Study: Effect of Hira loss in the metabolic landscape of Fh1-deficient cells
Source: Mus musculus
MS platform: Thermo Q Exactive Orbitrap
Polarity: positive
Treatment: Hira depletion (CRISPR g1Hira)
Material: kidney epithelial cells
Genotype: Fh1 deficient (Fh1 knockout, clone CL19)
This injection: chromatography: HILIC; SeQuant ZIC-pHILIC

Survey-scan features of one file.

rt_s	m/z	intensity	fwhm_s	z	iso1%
1112	129.102	2.0e5	44	-	-
1114	246.133	2.0e5	83	-	-
1115	432.279	2.2e5	33	-	-
1117	308.091	2.8e5	93	-	-
1117	332.279	1.9e5	5	-	-
1121	128.082	3.5e5	141	-	-
1122	98.983	6.9e5	66	-	-
1122	374.062	6.6e5	148	-	-
1122	105.074	2.9e5	22	-	-
1122	180.159	2.9e5	128	-	-
1122	117.091	2.0e5	12	-	-
1124	213.094	1.1e6	58	-	-
1124	152.128	2.8e5	39	-	-
1124	117.066	2.2e5	8	-	-
1129	220.182	3.0e5	8	-	-
1131	83.060	1.7e6	8	-	-
1131	198.124	3.7e5	147	-	-
1132	277.199	2.1e5	7	-	-
1134	445.665	3.9e5	41	-	-
1134	212.059	2.2e5	18	-	-
1135	550.708	3.0e5	38	-	-
1136	212.115	2.3e5	27	-	-
1137	88.076	2.3e6	17	-	-
1137	90.091	1.9e6	47	-	-
1137	102.128	1.5e6	15	-	-
1137	100.112	3.7e5	26	-	-
1137	114.066	3.5e5	158	-	-
1137	90.055	3.2e5	63	-	-
1137	84.044	2.7e5	13	-	-
1137	136.087	2.2e5	52	-	-
1137	183.101	2.0e5	18	-	-
1137	86.096	2.0e5	6	-	-
1138	339.620	7.9e5	50	-	-
1138	551.209	2.2e5	13	-	-
1143	74.097	1.3e6	7	-	-
1143	299.162	2.4e5	22	-	-
1144	243.137	3.2e5	44	-	-
1144	340.122	2.0e5	48	-	-
1145	229.118	2.0e5	9	-	-
1148	212.075	3.0e5	40	-	-
1149	143.040	9.8e5	74	-	-
1149	344.227	2.7e5	207	-	-
1149	406.690	2.1e5	43	-	-
1149	511.732	2.1e5	13	-	-
1150	657.254	6.6e5	61	-	-
1150	358.049	3.2e5	138	-	-
1150	397.183	2.1e5	8	-	-
1151	270.148	1.6e6	78	1	12
1151	399.144	2.3e5	87	-	-
1153	213.094	1.1e6	22	-	-
1153	447.158	4.9e5	78	-	-
1155	98.983	5.7e5	13	-	-
1156	656.251	2.2e6	69	-	-
1157	74.097	1.3e6	60	-	-
1157	658.248	3.8e5	58	-	-
1157	376.059	2.4e5	41	-	-
1158	323.174	8.8e5	83	-	-
1160	212.081	8.6e5	74	-	-
1160	212.071	2.0e5	13	-	-
1161	257.152	1.2e6	79	-	-
1161	123.040	4.8e5	138	-	-
1161	428.275	3.7e5	115	-	-
1161	550.708	2.3e5	8	-	-
1161	331.201	2.1e5	7	-	-
1162	212.078	4.6e5	70	-	-
1166	405.172	2.5e5	12	-	-
1167	372.065	6.9e5	151	-	-
1167	212.112	5.0e5	63	-	-
1167	427.154	2.5e5	40	-	-
1169	212.084	2.1e6	122	-	-
1169	315.158	1.3e6	84	-	-
1169	236.112	2.8e5	128	-	-
1169	212.072	2.6e5	46	-	-
1170	98.983	6.1e5	65	-	-
1170	285.183	2.2e5	40	-	-
1170	232.118	2.2e5	139	-	-
1171	88.076	1.3e6	8	-	-
1171	706.080	2.2e5	7	-	-
1175	213.094	1.1e6	25	-	-
1176	202.180	2.3e5	111	-	-
1177	98.983	3.9e5	5	-	-
1179	382.200	1.1e6	64	1	16
1180	136.112	1.6e6	36	-	-
1180	102.128	1.2e6	35	-	-
1180	164.067	3.6e5	205	-	-
1180	380.173	2.1e5	27	-	-
1182	88.076	1.6e6	53	-	-
1184	101.071	2.3e6	21	-	-
1187	212.078	4.0e5	19	-	-
1187	151.087	2.0e5	6	-	-
1189	130.050	2.0e5	6	-	-
1192	212.075	3.2e5	34	-	-
1193	212.120	2.3e5	8	-	-
1200	212.117	2.3e5	14	-	-
1201	193.095	5.2e5	189	-	-
1201	212.128	2.0e5	30	-	-
1203	212.060	1.9e5	14	-	-
1205	102.128	7.0e5	9	-	-
1208	300.201	1.9e5	58	-	-
1211	119.039	3.8e5	114	-	-
